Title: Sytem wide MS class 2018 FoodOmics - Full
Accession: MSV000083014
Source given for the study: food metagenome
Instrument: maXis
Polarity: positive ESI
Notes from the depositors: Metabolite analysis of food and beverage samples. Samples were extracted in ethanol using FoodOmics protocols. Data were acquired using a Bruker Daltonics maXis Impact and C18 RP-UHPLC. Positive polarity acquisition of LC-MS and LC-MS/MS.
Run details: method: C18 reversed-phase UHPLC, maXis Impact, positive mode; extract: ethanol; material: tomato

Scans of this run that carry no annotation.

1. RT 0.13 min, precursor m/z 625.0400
m/z|相対強度
331.955|10
393.970|24
413.977|14
415.971|17
455.986|21
475.994|25
477.990|43
540.007|111
541.009|14
558.018|35
622.029|999
623.032|178

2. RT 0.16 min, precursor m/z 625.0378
m/z|相対強度
331.954|15
351.961|11
393.972|28
413.976|19
415.974|18
455.989|24
475.993|29
477.989|46
540.007|119
541.009|15
558.018|44
622.029|999
623.033|184

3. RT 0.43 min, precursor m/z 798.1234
m/z|相対強度
160.076|999
161.080|137
177.102|166
178.107|28
622.029|194
623.033|35

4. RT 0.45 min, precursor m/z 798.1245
m/z|相対強度
132.081|13
160.076|999
161.079|96
162.082|13
177.104|203
178.107|35
622.028|177
623.029|39

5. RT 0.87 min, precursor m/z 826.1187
m/z|相対強度
146.060|19
188.071|247
189.074|34
205.098|108
206.100|16
540.006|15
622.029|999
623.031|178
624.030|22

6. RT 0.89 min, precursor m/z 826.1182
m/z|相対強度
146.061|18
188.071|266
189.075|42
205.098|133
206.102|15
540.006|18
622.029|999
623.031|167
624.031|22

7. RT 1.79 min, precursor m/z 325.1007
m/z|相対強度
85.028|68
91.056|61
97.026|59
119.049|229
127.044|61
135.046|101
145.033|95
147.045|999
163.039|624
164.043|55
165.055|155

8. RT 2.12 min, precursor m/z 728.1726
m/z|相対強度
163.040|476
164.044|42
185.021|19
215.054|32
355.102|89
356.109|15
359.075|27
374.077|29
375.128|34
377.085|999
378.089|128
379.092|20
411.056|11
429.067|13
585.112|17
622.037|13

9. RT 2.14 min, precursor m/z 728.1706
m/z|相対強度
104.072|12
145.034|14
163.040|504
164.043|21
185.025|22
197.039|16
215.053|25
355.104|73
356.108|15
359.074|29
374.074|30
375.126|18
377.085|999
378.090|135
379.095|18
411.063|12
429.073|19
568.110|11
585.107|18
586.135|11
622.032|26

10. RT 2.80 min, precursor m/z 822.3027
m/z|相対強度
117.032|17
125.061|13
142.088|131
145.029|67
160.096|103
177.055|999
178.058|103
195.068|21
203.055|28
321.100|50
322.148|24
336.147|15
339.108|57
340.110|21
462.170|14
480.184|50
498.198|88
499.194|40
644.000|23
660.256|19
663.205|16
822.300|137

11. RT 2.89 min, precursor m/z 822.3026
m/z|相対強度
117.035|20
125.061|17
127.039|17
142.086|71
145.029|97
149.061|16
160.098|86
177.055|999
178.059|155
179.061|15
195.066|22
250.107|15
321.098|86
322.100|21
339.109|144
340.111|28
480.189|31
498.198|100
499.199|26
663.216|29
664.218|14
822.302|85

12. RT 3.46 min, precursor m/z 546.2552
m/z|相対強度
125.062|164
137.095|169
142.086|385
143.087|101
146.061|105
147.044|193
147.082|154
160.099|143
161.098|603
165.092|721
166.096|109
179.111|95
189.093|124
207.104|346
225.111|99
369.158|162
385.146|999
386.154|150
387.166|190
499.271|128
543.265|116
546.257|175

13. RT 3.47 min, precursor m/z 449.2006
m/z|相対強度
109.102|50
123.044|87
147.045|236
163.040|68
449.200|999

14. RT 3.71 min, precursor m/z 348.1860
m/z|相対強度
100.077|10
112.113|69
123.044|999
124.048|75
129.140|40
137.061|44
164.073|11
165.055|93
166.060|13
202.108|11
221.129|14
222.113|680
223.116|89
293.187|242
294.187|32
303.050|23

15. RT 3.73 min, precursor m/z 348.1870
m/z|相対強度
85.032|17
97.031|15
100.078|18
110.978|18
112.115|31
123.045|999
124.049|78
129.140|45
137.059|38
165.055|102
166.060|18
198.021|15
202.109|41
221.127|15
222.114|737
223.117|57
224.115|14
293.188|191
294.190|21
303.051|209
304.053|27
340.998|90

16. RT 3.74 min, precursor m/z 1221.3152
m/z|相対強度
85.029|12
129.055|25
147.065|19
303.051|999
304.054|160
305.056|26
465.103|157
466.108|42
611.161|25

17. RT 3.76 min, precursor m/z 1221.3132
m/z|相対強度
85.030|12
129.054|27
147.065|17
287.061|16
303.051|999
304.055|137
305.052|24
465.104|134
466.106|31
611.160|28
1210.569|18

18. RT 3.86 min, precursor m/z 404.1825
m/z|相対強度
84.046|65
130.050|128
165.018|92
165.100|69
166.089|101
179.036|63
231.102|50
233.081|121
250.120|181
251.114|53
264.120|225
265.131|97
272.120|52
279.110|66
280.117|72
281.125|112
287.121|999
288.128|67
296.132|125
297.123|83
309.125|83
310.127|52

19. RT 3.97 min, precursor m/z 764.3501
m/z|相対強度
233.129|36
251.140|502
252.144|98
337.118|41
358.176|76
384.193|31
410.173|208
411.174|61
412.185|30
442.198|97
531.261|43
549.272|118
550.273|41
575.253|132
576.256|63
607.276|41
688.335|33
714.313|37
732.323|999
733.327|521
734.328|116
764.349|118

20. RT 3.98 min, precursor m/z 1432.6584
m/z|相対強度
145.050|30
163.060|13
255.211|14
430.337|20
472.342|18
490.353|18
814.453|14
1030.521|21
1031.521|14
1048.525|29
1049.536|13
1091.547|13
1108.560|29
1210.589|16
1268.593|47
1269.594|36
1270.601|49
1271.615|15
1372.641|98
1373.633|44
1374.653|28
1432.659|999

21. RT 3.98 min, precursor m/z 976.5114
m/z|相対強度
127.040|18
145.051|27
163.041|24
255.211|17
308.092|18
435.276|26
539.117|27
545.348|31
574.374|82
575.383|28
592.385|127
593.383|39
634.395|63
635.401|26
652.412|67
653.415|29
754.444|32
814.475|24
916.493|223
917.494|107
918.499|36
976.510|999

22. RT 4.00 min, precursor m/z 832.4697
m/z|相対強度
255.211|95
435.276|79
545.348|90
546.354|39
574.375|285
575.377|109
576.381|28
592.385|274
593.390|104
594.388|33
634.397|172
635.401|71
652.406|66
653.406|35
754.438|945
755.441|460
756.441|103
796.448|41
814.458|999
815.463|544
816.464|123
817.466|34

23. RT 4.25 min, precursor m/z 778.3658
m/z|相対強度
221.165|403
265.156|548
315.135|185
317.148|276
345.147|119
357.144|116
369.142|138
371.121|168
424.186|245
456.212|531
457.216|157
479.202|238
496.210|242
545.275|155
577.295|164
589.262|266
658.257|256
702.349|154
746.339|999
747.341|577
748.349|136
778.367|920

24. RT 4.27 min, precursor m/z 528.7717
m/z|相対強度
115.043|55
127.038|63
145.050|113
147.046|50
161.132|55
163.039|89
163.114|60
255.211|89
273.073|58
297.076|78
322.239|47
340.252|68
416.355|270
417.357|70
457.205|210
457.708|120
519.765|165
520.268|142
525.747|193
526.245|123
526.755|80
528.772|999

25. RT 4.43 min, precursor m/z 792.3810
m/z|相対強度
204.066|103
235.181|398
279.171|554
280.174|119
369.147|173
438.203|301
470.229|563
471.233|153
474.205|112
506.227|86
559.292|164
560.298|86
591.318|185
603.282|186
604.284|82
631.276|85
635.306|137
716.366|111
760.355|999
761.359|528
762.362|122
792.381|787

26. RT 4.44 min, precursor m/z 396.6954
m/z|相対強度
110.053|46
165.104|97
217.055|56
224.112|47
231.119|57
237.115|69
244.122|63
250.136|46
251.122|58
253.127|45
257.145|46
259.147|51
265.146|590
266.101|47
266.145|89
279.114|45
288.147|999
289.143|46
302.150|73
309.127|69
311.138|55

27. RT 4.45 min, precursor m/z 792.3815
m/z|相対強度
204.065|177
235.182|380
279.171|585
280.176|136
369.144|170
438.204|636
439.207|191
470.231|740
471.232|226
474.201|112
559.295|149
591.319|147
603.281|173
635.309|161
716.366|136
740.332|109
758.341|260
759.346|118
760.356|999
761.359|531
790.367|196
792.380|701

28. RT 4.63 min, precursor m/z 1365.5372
m/z|相対強度
136.076|133
155.081|125
163.039|490
233.132|113
240.097|348
261.123|102
279.102|120
318.144|83
325.113|139
395.331|96
417.201|93
417.338|140
419.352|94
435.224|203
492.247|121
518.193|141
701.155|128
1192.461|120
1192.805|203
1193.150|155
1193.796|103
1365.539|999

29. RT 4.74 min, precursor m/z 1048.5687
m/z|相対強度
430.373|43
1048.568|999

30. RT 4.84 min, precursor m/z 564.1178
m/z|相対強度
147.044|206
153.018|318
273.076|999
274.080|163
275.083|31
295.060|42
303.058|37
305.035|57
311.022|96
312.027|25
321.065|26
323.041|30
329.033|249
330.036|49
347.044|420
348.051|95
351.034|27
365.054|349
366.063|32
475.063|28
481.046|27
559.091|30

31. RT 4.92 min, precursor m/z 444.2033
m/z|相対強度
165.019|528
166.024|54
179.034|47
183.036|28
221.081|999
222.084|117
285.077|154
341.137|103

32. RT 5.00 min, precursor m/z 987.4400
m/z|相対強度
987.442|999

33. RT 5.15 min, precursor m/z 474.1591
m/z|相対強度
165.018|371
183.026|61
191.035|54
233.082|999
234.086|136
285.079|135
353.136|158

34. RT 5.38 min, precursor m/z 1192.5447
m/z|相対強度
86.098|110
116.070|129
138.092|38
141.107|104
143.119|50
155.117|90
183.115|102
199.182|62
200.140|999
201.141|164
228.136|394
229.149|56
341.215|116
398.244|47
1192.542|46

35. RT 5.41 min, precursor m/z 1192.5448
m/z|相対強度
86.097|107
116.072|123
136.078|26
138.093|33
141.101|77
143.118|60
155.118|155
171.114|45
183.113|159
199.181|37
200.140|999
201.143|116
228.135|400
229.155|58
307.167|25
309.079|28
341.220|97
342.225|46
398.240|31
1184.549|29

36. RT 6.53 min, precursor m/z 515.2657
m/z|相対強度
86.097|50
104.106|151
125.001|67
184.074|999
335.260|51
515.263|946

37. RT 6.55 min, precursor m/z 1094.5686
m/z|相対強度
313.273|117
314.281|64
333.124|74
351.138|55
352.143|69
394.177|71
440.187|129
649.445|98
651.451|63
681.411|254
682.416|132
683.420|57
770.462|999
771.466|436
772.458|88
773.473|51
896.498|60
914.487|70
932.512|369
933.510|203
934.528|97
1094.568|320

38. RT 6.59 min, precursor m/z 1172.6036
m/z|相対強度
162.025|42
177.035|53
179.049|142
193.127|81
233.063|50
267.159|373
268.167|63
308.091|999
309.092|114
310.099|47
313.275|193
314.285|64
470.148|44
505.385|166
506.390|74
523.393|43
992.527|74
993.537|48
1154.579|73
1155.580|48
1156.584|53

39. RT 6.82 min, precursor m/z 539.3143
m/z|相対強度
104.109|186
146.982|213
337.278|129
338.272|38
439.221|65
483.249|999
484.251|164
537.314|31

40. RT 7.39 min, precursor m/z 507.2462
m/z|相対強度
124.939|162
142.950|75
170.980|428
227.008|97
245.015|32
325.217|69
461.203|124
507.246|999

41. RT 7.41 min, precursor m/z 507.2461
m/z|相対強度
124.939|108
170.980|469
227.006|96
325.205|46
461.206|158
479.221|65
507.246|999

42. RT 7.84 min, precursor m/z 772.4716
m/z|相対強度
137.059|23
249.190|22
277.184|123
306.280|999
307.285|247
351.215|38
369.229|41
769.481|34
770.488|20

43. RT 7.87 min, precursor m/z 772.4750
m/z|相対強度
184.073|87
277.181|93
306.279|999
307.285|324
320.223|92
337.275|117
351.217|48
769.464|67
770.467|54

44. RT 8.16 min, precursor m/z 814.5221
m/z|相対強度
184.074|999
185.079|77
519.265|62
520.266|29
814.523|249

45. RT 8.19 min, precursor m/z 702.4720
m/z|相対強度
93.072|52
125.000|59
184.074|999
185.076|99
519.267|57
575.501|336
576.509|99
577.517|51
644.001|51
702.470|112

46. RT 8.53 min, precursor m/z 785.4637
m/z|相対強度
125.003|71
184.075|999
185.076|49
249.184|52
277.183|84
293.209|78
306.279|619
307.284|111
383.245|45
659.458|74
782.560|61

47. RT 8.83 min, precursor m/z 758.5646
m/z|相対強度
184.075|999
185.076|72
277.176|52
575.507|68
756.559|75

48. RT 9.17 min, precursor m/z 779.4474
m/z|相対強度
148.997|29
184.074|999
185.077|37
208.003|26
317.165|25
335.185|41
351.225|30
373.206|38
439.228|28
485.265|23
499.208|24
651.446|24
653.441|477
654.443|224
655.444|83
671.451|72
721.483|39
777.461|44
779.446|582

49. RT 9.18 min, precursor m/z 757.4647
m/z|相対強度
95.089|44
135.121|37
137.061|345
183.043|49
184.074|788
185.076|72
203.182|56
231.176|150
249.185|192
277.180|961
278.185|210
295.190|64
337.276|106
351.220|86
352.225|44
573.482|77
575.509|75
613.446|999
614.455|623
615.452|69
631.466|83
632.466|58

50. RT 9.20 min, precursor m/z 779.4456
m/z|相対強度
137.058|25
149.000|61
184.074|999
185.074|87
277.179|48
317.171|39
335.183|56
351.218|43
373.195|60
499.204|45
653.441|867
654.443|416
655.441|100
656.443|28
671.447|45
721.489|26
779.445|733

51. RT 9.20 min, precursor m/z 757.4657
m/z|相対強度
67.055|43
135.119|43
137.060|346
155.011|41
183.043|54
184.074|714
203.182|49
231.176|150
249.186|184
250.190|47
277.180|999
278.185|210
295.194|50
337.275|138
351.218|58
573.487|71
613.447|957
614.449|455
615.453|105
616.451|44
631.452|94
632.464|57

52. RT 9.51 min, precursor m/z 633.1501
m/z|相対強度
357.064|52
633.149|999

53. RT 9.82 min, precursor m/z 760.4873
m/z|相対強度
167.978|65
184.074|999
185.079|97
573.495|53
574.500|85
757.516|79
758.023|55
758.525|69
760.487|771

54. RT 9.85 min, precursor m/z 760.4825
m/z|相対強度
184.073|999
185.080|60
439.225|42
504.250|58
573.498|74
757.517|117
758.027|53
758.514|43
758.569|102
760.484|517

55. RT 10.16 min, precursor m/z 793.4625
m/z|相対強度
148.998|179
198.973|158
335.260|161
519.290|637
667.456|999
667.541|129
668.461|412
791.476|319
791.538|132
793.464|662

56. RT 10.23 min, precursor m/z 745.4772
m/z|相対強度
121.102|67
148.998|791
301.214|68
465.237|199
467.255|143
468.251|66
597.490|161
598.487|135
599.503|211
600.514|159
601.519|272
602.521|141
603.530|160
604.544|86
619.469|413
620.473|359
621.483|349
622.484|160
637.479|58
742.445|220
743.462|394
745.474|999

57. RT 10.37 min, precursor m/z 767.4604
m/z|相対強度
170.979|54
195.003|115
323.195|54
325.211|128
465.244|52
467.255|62
487.217|97
488.224|29
489.226|78
490.234|30
575.502|37
765.519|46
767.461|999

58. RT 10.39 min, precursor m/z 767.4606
m/z|相対強度
164.008|34
170.979|50
195.004|158
323.198|73
324.200|38
325.212|169
326.216|28
465.235|82
466.256|27
467.250|72
468.252|24
487.229|62
488.228|29
489.238|129
490.237|28
625.503|29
767.459|999

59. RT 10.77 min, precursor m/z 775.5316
m/z|相対強度
148.997|67
216.924|103
226.950|40
313.274|39
317.876|47
497.311|64
519.293|95
520.291|57
719.454|38
721.479|38
772.017|44
772.508|43
773.501|210
775.536|999

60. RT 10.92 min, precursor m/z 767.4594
m/z|相対強度
170.978|60
195.004|157
226.954|131
323.196|50
325.213|109
465.241|84
467.251|98
487.224|85
488.225|57
489.229|135
643.441|58
767.460|999

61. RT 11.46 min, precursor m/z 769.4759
m/z|相対強度
158.966|66
170.980|43
226.954|132
318.880|33
325.212|268
326.216|74
467.258|83
487.218|36
489.236|172
490.234|35
767.460|181
769.477|999

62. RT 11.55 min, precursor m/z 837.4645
m/z|相対強度
158.964|54
226.954|153
326.206|52
467.253|72
489.237|70
767.453|129
768.466|58
769.473|999
770.474|447
771.497|146
772.500|67
835.636|65

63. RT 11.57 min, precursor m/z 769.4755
m/z|相対強度
170.979|55
216.925|20
226.952|36
325.211|133
326.219|22
433.203|20
467.253|117
468.256|42
489.233|157
490.251|25
767.461|86
769.475|999
